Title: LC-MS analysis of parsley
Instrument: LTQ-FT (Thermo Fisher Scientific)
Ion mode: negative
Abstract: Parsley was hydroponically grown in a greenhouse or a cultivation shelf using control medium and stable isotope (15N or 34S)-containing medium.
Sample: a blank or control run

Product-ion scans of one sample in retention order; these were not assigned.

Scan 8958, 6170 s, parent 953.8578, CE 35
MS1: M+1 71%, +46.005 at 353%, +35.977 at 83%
[699.611]=30
[700.636]=53
[938.771]=100

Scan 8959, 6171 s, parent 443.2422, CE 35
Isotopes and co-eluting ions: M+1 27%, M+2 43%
[292.921]=31
[353.283]=20
[355.215]=14
[369.073]=20
[375.280]=11
[381.422]=21
[382.365]=16
[383.286]=33
[385.428]=25
[387.357]=47
[391.403]=11
[399.231]=100
[401.392]=11
[406.652]=11
[407.325]=58
[415.395]=19
[424.456]=54
[425.313]=79

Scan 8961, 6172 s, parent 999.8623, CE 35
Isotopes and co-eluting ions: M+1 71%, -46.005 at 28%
[447.286]=24
[603.223]=17
[615.453]=7
[617.597]=7
[692.202]=12
[729.074]=4
[743.708]=5
[758.713]=11
[828.570]=4
[864.815]=12
[924.557]=10
[938.605]=9
[957.014]=10
[964.694]=11
[982.470]=100
[983.833]=22

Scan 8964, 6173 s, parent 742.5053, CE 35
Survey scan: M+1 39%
[412.279]=100
[723.678]=7
[724.540]=12

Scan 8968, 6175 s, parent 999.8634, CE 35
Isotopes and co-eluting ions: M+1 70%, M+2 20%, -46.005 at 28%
[439.208]=8
[454.733]=19
[462.001]=6
[546.633]=18
[553.429]=10
[642.353]=15
[746.495]=14
[748.618]=7
[853.047]=11
[864.812]=24
[898.088]=19
[926.860]=9
[938.930]=32
[943.051]=7
[960.973]=12
[982.490]=100
[983.240]=12

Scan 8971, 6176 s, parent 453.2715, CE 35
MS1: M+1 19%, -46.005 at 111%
[391.460]=8
[395.399]=2
[407.303]=100
[409.372]=4
[435.285]=15

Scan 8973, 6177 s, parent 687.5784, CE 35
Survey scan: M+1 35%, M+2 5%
[641.619]=100
[643.524]=2
[669.718]=4

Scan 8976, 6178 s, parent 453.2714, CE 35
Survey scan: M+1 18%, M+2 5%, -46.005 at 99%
[391.458]=9
[395.473]=2
[407.306]=100
[409.450]=4
[435.487]=13

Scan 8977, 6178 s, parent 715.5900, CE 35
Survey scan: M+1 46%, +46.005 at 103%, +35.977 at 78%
[461.376]=38
[699.660]=100

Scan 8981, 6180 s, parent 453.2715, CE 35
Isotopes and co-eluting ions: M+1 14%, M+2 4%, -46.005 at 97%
[391.448]=9
[395.384]=3
[407.297]=100
[409.402]=5
[435.513]=15

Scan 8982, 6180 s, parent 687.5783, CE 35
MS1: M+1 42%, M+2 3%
[449.551]=4
[537.071]=8
[583.537]=5
[601.856]=5
[604.970]=10
[612.064]=4
[615.963]=5
[627.613]=11
[629.480]=18
[631.605]=5
[643.497]=39
[645.420]=41
[646.377]=4
[653.027]=10
[655.512]=4
[661.140]=4
[661.778]=4
[671.668]=100

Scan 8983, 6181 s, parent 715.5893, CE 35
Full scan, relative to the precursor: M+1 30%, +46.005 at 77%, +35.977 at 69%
[461.389]=43
[699.575]=100

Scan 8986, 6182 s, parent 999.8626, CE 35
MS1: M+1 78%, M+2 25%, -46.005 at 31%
[449.357]=18
[490.881]=13
[621.146]=17
[627.423]=16
[719.978]=34
[761.713]=18
[781.632]=18
[813.407]=5
[913.473]=6
[919.619]=11
[920.442]=20
[939.743]=26
[941.795]=17
[958.052]=16
[965.676]=6
[983.696]=100
[984.606]=52
[996.021]=7

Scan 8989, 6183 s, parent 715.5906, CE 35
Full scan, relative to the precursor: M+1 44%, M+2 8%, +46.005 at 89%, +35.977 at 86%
[461.365]=41
[699.627]=100

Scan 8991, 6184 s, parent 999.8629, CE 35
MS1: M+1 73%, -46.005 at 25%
[589.740]=6
[676.665]=7
[745.362]=12
[746.438]=10
[747.300]=8
[784.578]=6
[827.971]=7
[882.815]=4
[886.545]=7
[912.800]=5
[931.289]=6
[939.866]=3
[941.329]=11
[943.559]=4
[955.792]=4
[981.463]=89
[982.425]=100
[995.750]=8

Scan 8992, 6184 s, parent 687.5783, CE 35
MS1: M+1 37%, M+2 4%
[434.486]=6
[517.751]=6
[564.873]=9
[604.433]=7
[625.305]=6
[626.949]=10
[629.947]=13
[641.794]=24
[642.605]=100
[643.581]=15
[644.589]=6
[645.475]=7
[668.355]=7
[669.631]=8
[670.577]=11
[671.753]=11
[672.695]=11
[683.323]=6

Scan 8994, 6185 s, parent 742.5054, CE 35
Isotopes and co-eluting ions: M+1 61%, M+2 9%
[412.252]=100
[413.294]=39
[507.328]=7
[724.527]=9
[725.628]=9
[727.638]=2

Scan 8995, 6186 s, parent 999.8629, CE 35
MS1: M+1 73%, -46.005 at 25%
[446.389]=17
[563.788]=24
[607.779]=13
[649.862]=37
[666.015]=14
[671.246]=17
[675.283]=13
[691.743]=22
[813.509]=21
[823.755]=13
[937.507]=10
[941.424]=10
[944.793]=28
[947.815]=16
[956.032]=33
[957.992]=14
[983.430]=100
[984.475]=49

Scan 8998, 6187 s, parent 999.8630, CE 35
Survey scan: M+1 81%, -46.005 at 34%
[403.410]=8
[476.234]=14
[505.751]=8
[548.689]=6
[702.624]=23
[726.369]=7
[745.913]=11
[747.647]=5
[885.595]=9
[913.219]=10
[975.433]=13
[981.708]=100
[982.545]=87
[995.952]=11

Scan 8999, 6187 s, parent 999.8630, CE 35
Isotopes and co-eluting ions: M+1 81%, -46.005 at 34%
[595.550]=16
[643.502]=29
[762.505]=12
[789.367]=12
[833.645]=10
[887.754]=9
[918.251]=14
[939.819]=13
[941.997]=18
[947.068]=18
[956.332]=25
[962.033]=12
[964.952]=14
[974.920]=23
[981.883]=63
[983.577]=100
[984.510]=14
[986.931]=9

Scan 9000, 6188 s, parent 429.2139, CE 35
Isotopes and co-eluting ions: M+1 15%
[143.107]=3
[143.969]=8
[158.966]=14
[159.903]=3
[160.990]=10
[161.970]=5
[175.903]=8
[176.949]=6
[393.346]=19
[396.222]=9
[409.337]=4
[410.317]=10
[411.264]=100
[414.263]=20

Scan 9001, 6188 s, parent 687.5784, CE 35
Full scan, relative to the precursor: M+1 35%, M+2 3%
[531.532]=7
[589.429]=9
[604.733]=14
[617.457]=13
[621.521]=12
[627.672]=29
[629.787]=24
[642.990]=28
[643.638]=62
[644.880]=13
[645.600]=55
[647.648]=8
[653.263]=23
[659.917]=10
[669.902]=8
[671.658]=100
[672.674]=10
[673.632]=15

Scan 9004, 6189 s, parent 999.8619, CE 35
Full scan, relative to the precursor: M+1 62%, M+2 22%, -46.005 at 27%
[586.579]=10
[592.808]=8
[603.161]=11
[627.323]=9
[703.947]=10
[705.604]=9
[713.239]=7
[763.449]=43
[799.645]=7
[868.598]=17
[897.839]=11
[939.623]=18
[955.281]=19
[955.990]=9
[981.663]=77
[982.625]=100
[983.468]=11
[992.648]=20

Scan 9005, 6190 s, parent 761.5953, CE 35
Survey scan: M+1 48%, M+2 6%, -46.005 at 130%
[507.293]=58
[508.351]=27
[663.700]=11
[693.221]=8
[694.973]=11
[699.828]=28
[701.700]=29
[703.520]=29
[704.128]=10
[715.502]=11
[716.773]=16
[717.646]=45
[725.210]=16
[740.872]=17
[743.594]=100
[744.680]=19
[745.577]=43
[746.506]=34

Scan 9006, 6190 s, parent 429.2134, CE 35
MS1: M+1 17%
[142.871]=2
[143.884]=13
[158.912]=15
[160.123]=6
[161.010]=8
[161.896]=6
[175.936]=14
[177.009]=7
[366.682]=2
[393.250]=18
[396.273]=10
[399.324]=5
[409.339]=3
[411.316]=100
[414.227]=23

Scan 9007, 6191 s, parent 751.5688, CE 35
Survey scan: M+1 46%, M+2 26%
[437.521]=8
[495.587]=11
[579.620]=8
[606.778]=10
[647.188]=11
[689.590]=9
[690.648]=12
[691.655]=28
[692.980]=10
[693.863]=11
[705.194]=7
[706.686]=14
[707.590]=11
[715.522]=100
[716.526]=11
[731.108]=16
[732.671]=56
[733.690]=95

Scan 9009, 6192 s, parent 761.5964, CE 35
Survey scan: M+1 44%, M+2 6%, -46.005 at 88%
[507.246]=38
[508.326]=10
[591.543]=6
[635.572]=7
[675.848]=8
[693.840]=6
[699.713]=23
[701.322]=7
[703.211]=6
[703.860]=13
[715.586]=15
[717.779]=32
[725.527]=17
[740.942]=11
[743.521]=100
[744.554]=15
[745.524]=30
[746.500]=43

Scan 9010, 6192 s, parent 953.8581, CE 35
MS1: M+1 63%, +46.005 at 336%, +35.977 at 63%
[699.607]=84
[937.817]=100

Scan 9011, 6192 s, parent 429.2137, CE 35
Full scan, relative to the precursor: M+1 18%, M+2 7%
[143.917]=11
[158.924]=13
[159.871]=4
[160.995]=9
[161.968]=5
[175.867]=8
[176.999]=7
[393.285]=20
[396.295]=12
[399.252]=2
[409.098]=4
[411.264]=100
[414.259]=20

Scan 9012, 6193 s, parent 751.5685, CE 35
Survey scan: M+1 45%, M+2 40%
[549.658]=11
[647.512]=23
[661.852]=9
[673.922]=10
[675.295]=9
[689.746]=15
[690.814]=14
[691.615]=25
[693.504]=13
[705.447]=21
[706.695]=16
[707.643]=13
[715.330]=100
[716.154]=16
[717.708]=12
[731.042]=15
[732.847]=71
[733.727]=75

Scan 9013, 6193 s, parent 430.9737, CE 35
[143.864]=8
[144.904]=6
[158.884]=4
[159.988]=6
[160.846]=10
[161.989]=10
[162.950]=4
[168.972]=19
[175.938]=4
[176.986]=6
[230.995]=3
[281.089]=18
[394.327]=14
[397.315]=10
[412.216]=100
[413.349]=19
[415.241]=25
[416.303]=5

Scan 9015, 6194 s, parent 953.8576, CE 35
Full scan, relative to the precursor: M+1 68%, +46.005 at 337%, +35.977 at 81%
[699.706]=85
[937.942]=100

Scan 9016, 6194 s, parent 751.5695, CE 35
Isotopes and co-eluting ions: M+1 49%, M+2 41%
[491.355]=6
[537.363]=15
[593.523]=6
[619.066]=6
[663.072]=9
[663.772]=6
[675.742]=5
[688.852]=5
[689.706]=8
[691.610]=20
[692.781]=15
[693.560]=9
[705.668]=10
[706.839]=10
[707.678]=8
[715.504]=100
[732.481]=33
[733.565]=82

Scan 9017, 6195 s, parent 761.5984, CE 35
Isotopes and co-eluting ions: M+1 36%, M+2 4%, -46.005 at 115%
[507.245]=48
[508.382]=28
[549.241]=6
[633.941]=7
[663.468]=5
[699.682]=22
[701.683]=13
[703.614]=14
[713.912]=5
[715.467]=14
[717.474]=19
[718.102]=11
[720.833]=5
[725.717]=17
[743.606]=100
[744.651]=24
[745.504]=28
[746.552]=31

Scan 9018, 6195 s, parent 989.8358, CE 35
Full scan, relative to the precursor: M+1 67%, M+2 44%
[521.343]=45
[576.673]=23
[771.945]=26
[779.010]=16
[814.982]=14
[833.766]=16
[855.913]=19
[905.625]=20
[924.975]=17
[940.750]=43
[946.159]=100
[964.692]=25
[971.524]=32

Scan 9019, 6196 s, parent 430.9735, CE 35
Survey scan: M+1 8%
[143.907]=7
[158.947]=7
[159.859]=7
[161.009]=7
[161.956]=8
[168.916]=16
[175.945]=6
[176.899]=6
[281.015]=19
[384.110]=4
[394.282]=16
[395.235]=4
[397.223]=8
[400.341]=5
[412.252]=100
[413.433]=15
[415.217]=23
[416.319]=4

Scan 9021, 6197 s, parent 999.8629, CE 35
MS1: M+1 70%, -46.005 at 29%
[586.572]=20
[668.889]=39
[719.557]=23
[730.152]=49
[746.013]=33
[789.049]=21
[828.599]=25
[857.061]=18
[884.985]=31
[937.804]=41
[938.965]=21
[958.858]=17
[962.888]=17
[966.188]=51
[980.785]=34
[982.179]=100
[983.107]=65
[984.361]=44

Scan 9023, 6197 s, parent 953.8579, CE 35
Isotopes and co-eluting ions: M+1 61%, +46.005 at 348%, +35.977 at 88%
[699.737]=89
[937.756]=100

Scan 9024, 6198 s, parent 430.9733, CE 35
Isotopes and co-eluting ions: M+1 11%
[143.968]=5
[144.973]=8
[158.968]=4
[159.902]=7
[160.995]=7
[161.953]=6
[162.876]=5
[169.013]=17
[175.924]=4
[176.999]=6
[230.983]=3
[281.050]=17
[394.236]=20
[397.289]=7
[398.307]=3
[412.217]=100
[413.359]=14
[415.158]=22

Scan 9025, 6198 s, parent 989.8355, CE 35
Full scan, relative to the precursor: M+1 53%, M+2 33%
[449.165]=15
[735.220]=54
[759.777]=22
[817.656]=20
[855.234]=34
[877.962]=23
[901.914]=22
[953.721]=31
[971.802]=100
[972.939]=10

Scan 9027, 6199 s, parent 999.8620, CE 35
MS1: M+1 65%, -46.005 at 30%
[325.144]=38
[424.135]=7
[489.590]=11
[721.589]=39
[844.211]=11
[898.156]=15
[926.213]=8
[941.039]=15
[954.803]=35
[980.951]=65
[981.981]=22
[982.691]=100
[983.652]=73
[986.120]=23

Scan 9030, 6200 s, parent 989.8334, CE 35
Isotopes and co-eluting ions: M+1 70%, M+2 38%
[607.246]=7
[633.505]=16
[714.314]=25
[767.560]=14
[840.925]=7
[876.296]=10
[888.042]=45
[908.985]=10
[921.379]=10
[928.833]=20
[930.139]=32
[953.907]=11
[970.297]=11
[971.195]=100
[971.982]=13

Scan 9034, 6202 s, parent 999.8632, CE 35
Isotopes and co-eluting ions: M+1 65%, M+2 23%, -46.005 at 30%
[515.791]=35
[542.638]=49
[615.859]=17
[670.629]=29
[838.678]=100
[846.213]=25
[872.794]=18
[897.677]=61
[909.862]=66
[915.104]=48
[939.109]=48
[940.640]=28
[964.853]=82
[970.349]=35
[982.829]=81
[983.816]=66
[992.741]=76
[993.693]=50

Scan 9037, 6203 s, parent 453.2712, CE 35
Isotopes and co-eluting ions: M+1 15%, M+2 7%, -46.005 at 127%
[395.365]=3
[407.324]=100
[409.425]=4
[435.250]=17

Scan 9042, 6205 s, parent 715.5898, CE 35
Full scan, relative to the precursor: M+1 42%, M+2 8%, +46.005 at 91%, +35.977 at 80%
[461.443]=44
[699.627]=100

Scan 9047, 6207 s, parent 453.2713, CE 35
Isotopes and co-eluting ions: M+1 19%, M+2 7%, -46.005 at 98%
[395.409]=2
[407.308]=100
[409.478]=4
[434.873]=6
[435.509]=9

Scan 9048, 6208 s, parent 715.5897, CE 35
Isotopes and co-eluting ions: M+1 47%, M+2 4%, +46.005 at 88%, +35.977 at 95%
[461.375]=40
[699.605]=100

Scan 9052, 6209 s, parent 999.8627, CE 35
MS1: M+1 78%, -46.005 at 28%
[575.927]=6
[578.818]=10
[601.706]=36
[667.697]=33
[705.637]=9
[751.120]=9
[775.849]=8
[889.740]=7
[914.057]=14
[927.922]=6
[939.494]=6
[941.485]=18
[942.198]=20
[943.124]=17
[944.229]=11
[957.309]=11
[983.980]=100
[984.871]=9

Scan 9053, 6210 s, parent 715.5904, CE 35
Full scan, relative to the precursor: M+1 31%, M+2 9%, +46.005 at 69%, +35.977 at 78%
[461.375]=42
[699.656]=100

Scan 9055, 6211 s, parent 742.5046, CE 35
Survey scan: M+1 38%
[412.261]=100
[723.555]=5
[724.534]=12

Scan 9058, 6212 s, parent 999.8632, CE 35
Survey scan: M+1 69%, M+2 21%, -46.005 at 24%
[743.380]=7
[744.716]=14
[746.641]=8
[747.625]=13
[762.605]=10
[763.491]=10
[781.671]=9
[788.209]=7
[901.789]=21
[928.287]=4
[937.903]=25
[939.711]=6
[955.514]=13
[981.534]=89
[982.729]=100
[983.948]=14
[984.706]=15

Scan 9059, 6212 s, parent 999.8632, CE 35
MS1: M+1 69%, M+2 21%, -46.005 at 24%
[563.524]=34
[628.996]=16
[671.670]=80
[745.980]=23
[775.594]=37
[819.020]=24
[885.562]=22
[905.609]=10
[939.922]=80
[942.100]=39
[948.053]=53
[957.546]=65
[958.231]=51
[965.712]=28
[983.674]=100
[984.753]=67
[992.852]=27
[995.503]=14

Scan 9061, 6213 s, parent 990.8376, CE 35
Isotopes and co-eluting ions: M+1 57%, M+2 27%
[806.931]=53
[946.951]=100
[954.838]=53
[960.891]=31
[974.126]=21

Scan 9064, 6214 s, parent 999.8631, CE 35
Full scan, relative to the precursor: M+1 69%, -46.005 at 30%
[635.829]=15
[704.090]=7
[706.158]=3
[789.159]=4
[891.054]=9
[895.663]=5
[898.170]=4
[937.316]=4
[938.107]=24
[956.344]=18
[971.803]=31
[981.874]=100
[982.684]=36
[984.735]=14

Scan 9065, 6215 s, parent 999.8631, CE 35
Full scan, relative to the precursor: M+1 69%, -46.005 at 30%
[485.113]=9
[689.417]=27
[741.619]=41
[839.803]=11
[883.886]=21
[895.893]=13
[925.000]=10
[927.812]=7
[939.841]=38
[943.858]=8
[981.884]=18
[983.352]=100
[984.064]=9
[984.953]=65

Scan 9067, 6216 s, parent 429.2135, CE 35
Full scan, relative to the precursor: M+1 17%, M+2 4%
[143.883]=11
[144.923]=2
[158.921]=13
[159.829]=4
[160.860]=8
[161.943]=7
[175.955]=11
[176.945]=6
[354.358]=2
[393.282]=21
[396.198]=12
[399.286]=2
[409.294]=3
[411.254]=100
[414.283]=20

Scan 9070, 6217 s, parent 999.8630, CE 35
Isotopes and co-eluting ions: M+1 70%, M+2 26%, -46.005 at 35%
[309.200]=6
[479.525]=4
[603.426]=9
[732.934]=3
[744.480]=4
[757.392]=7
[828.007]=3
[881.736]=5
[911.890]=2
[924.275]=5
[966.449]=6
[972.184]=9
[980.005]=4
[981.902]=100
[982.797]=7
[991.406]=14
[992.168]=5

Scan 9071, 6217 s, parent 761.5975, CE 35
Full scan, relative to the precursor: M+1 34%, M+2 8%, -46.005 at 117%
[507.217]=79
[508.306]=18
[633.361]=10
[676.267]=13
[699.613]=33
[701.671]=16
[703.690]=29
[705.461]=20
[715.426]=31
[716.601]=8
[717.662]=61
[725.615]=13
[740.935]=13
[742.811]=17
[743.684]=100
[744.704]=38
[745.566]=40
[746.578]=30

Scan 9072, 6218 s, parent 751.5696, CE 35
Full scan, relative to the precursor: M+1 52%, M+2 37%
[563.525]=7
[565.753]=16
[673.589]=8
[675.367]=7
[677.633]=7
[688.982]=18
[690.910]=9
[691.746]=17
[692.675]=12
[693.558]=12
[705.009]=9
[707.082]=8
[707.813]=9
[715.432]=100
[717.549]=9
[730.965]=17
[732.783]=65
[733.661]=76

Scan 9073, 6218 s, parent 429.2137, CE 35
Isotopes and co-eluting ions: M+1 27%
[142.991]=4
[143.893]=15
[158.983]=14
[159.820]=3
[160.910]=11
[161.891]=5
[175.927]=14
[176.983]=5
[366.422]=3
[384.305]=2
[391.242]=3
[392.656]=4
[393.325]=18
[396.282]=12
[399.362]=2
[409.161]=4
[411.246]=100
[414.260]=29

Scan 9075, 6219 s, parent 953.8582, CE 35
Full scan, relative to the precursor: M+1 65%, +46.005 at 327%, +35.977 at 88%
[699.581]=81
[937.883]=100

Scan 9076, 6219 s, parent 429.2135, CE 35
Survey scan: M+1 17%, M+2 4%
[142.968]=4
[143.855]=11
[158.824]=12
[160.013]=5
[161.058]=8
[161.900]=4
[175.862]=8
[176.958]=6
[393.356]=15
[396.383]=9
[399.482]=3
[409.348]=4
[411.176]=100
[414.309]=21

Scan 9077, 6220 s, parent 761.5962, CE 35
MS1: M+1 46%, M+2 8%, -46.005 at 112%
[507.262]=40
[508.259]=24
[577.585]=7
[627.486]=6
[693.538]=11
[699.680]=16
[701.693]=15
[702.965]=12
[703.742]=8
[705.565]=5
[715.531]=22
[716.676]=11
[717.806]=24
[725.682]=19
[743.683]=100
[744.579]=22
[745.563]=23
[746.475]=27

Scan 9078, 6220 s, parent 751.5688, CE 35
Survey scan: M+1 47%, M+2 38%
[427.032]=10
[621.785]=8
[646.600]=9
[665.057]=8
[677.607]=11
[688.696]=11
[689.807]=24
[691.499]=32
[693.640]=21
[705.610]=12
[706.706]=17
[707.757]=13
[714.861]=18
[715.545]=98
[717.712]=13
[731.110]=15
[732.642]=59
[733.708]=100

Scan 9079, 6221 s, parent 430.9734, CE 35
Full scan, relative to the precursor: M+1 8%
[143.976]=7
[144.922]=5
[158.966]=4
[160.023]=8
[160.862]=7
[161.947]=9
[169.025]=15
[176.015]=5
[176.990]=8
[178.013]=4
[281.045]=22
[394.322]=16
[397.289]=9
[410.228]=6
[412.333]=100
[413.262]=21
[414.752]=4
[415.382]=16

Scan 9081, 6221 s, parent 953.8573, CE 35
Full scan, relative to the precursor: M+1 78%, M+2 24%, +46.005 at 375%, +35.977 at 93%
[699.715]=71
[937.873]=100

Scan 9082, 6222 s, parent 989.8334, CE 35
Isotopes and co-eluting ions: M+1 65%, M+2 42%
[455.997]=24
[483.468]=21
[575.786]=71
[685.772]=42
[727.564]=22
[745.221]=20
[746.791]=39
[803.348]=16
[841.962]=22
[882.088]=34
[894.339]=23
[899.659]=56
[928.050]=100
[930.070]=93
[947.522]=16
[954.110]=23
[971.190]=79
[971.859]=57

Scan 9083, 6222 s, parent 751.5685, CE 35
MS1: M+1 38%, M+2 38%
[621.369]=10
[663.737]=7
[671.304]=17
[677.500]=7
[688.471]=14
[689.501]=11
[691.378]=25
[692.569]=11
[693.723]=10
[705.121]=9
[706.848]=14
[707.588]=19
[715.510]=100
[717.652]=11
[730.917]=14
[732.126]=17
[732.881]=61
[733.613]=49

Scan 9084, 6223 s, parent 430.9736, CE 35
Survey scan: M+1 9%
[143.967]=6
[144.918]=5
[159.041]=6
[159.903]=7
[160.985]=6
[161.994]=5
[162.937]=6
[169.095]=17
[176.051]=7
[177.002]=5
[231.109]=4
[280.987]=16
[394.249]=15
[397.141]=10
[410.250]=4
[412.262]=100
[413.352]=15
[415.252]=17

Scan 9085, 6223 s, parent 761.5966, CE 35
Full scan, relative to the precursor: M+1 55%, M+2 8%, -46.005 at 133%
[507.304]=57
[508.139]=18
[631.658]=9
[661.638]=8
[673.526]=10
[677.622]=7
[699.719]=21
[701.557]=8
[703.702]=9
[715.573]=17
[716.950]=10
[717.791]=37
[719.950]=8
[725.635]=22
[743.406]=100
[744.206]=35
[745.481]=56
[746.540]=41

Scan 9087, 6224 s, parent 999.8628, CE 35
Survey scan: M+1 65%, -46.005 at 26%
[405.200]=23
[450.788]=61
[496.522]=20
[639.655]=20
[686.726]=22
[744.715]=33
[751.064]=50
[762.938]=56
[786.505]=22
[787.854]=84
[797.305]=29
[828.592]=39
[929.120]=43
[964.499]=65
[982.031]=46
[982.661]=100
[983.673]=37
[986.695]=39

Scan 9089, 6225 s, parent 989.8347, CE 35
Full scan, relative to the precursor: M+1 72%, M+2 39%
[521.571]=30
[649.349]=46
[745.231]=58
[752.225]=22
[831.019]=26
[866.051]=34
[903.729]=43
[945.609]=28
[961.993]=100
[968.863]=30
[972.267]=42

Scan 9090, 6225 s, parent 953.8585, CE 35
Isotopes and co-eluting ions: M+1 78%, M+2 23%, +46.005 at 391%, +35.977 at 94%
[699.651]=86
[937.221]=4
[937.979]=100

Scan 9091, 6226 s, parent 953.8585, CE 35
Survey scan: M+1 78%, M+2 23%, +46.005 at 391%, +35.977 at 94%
[699.776]=25
[700.627]=48
[938.913]=100
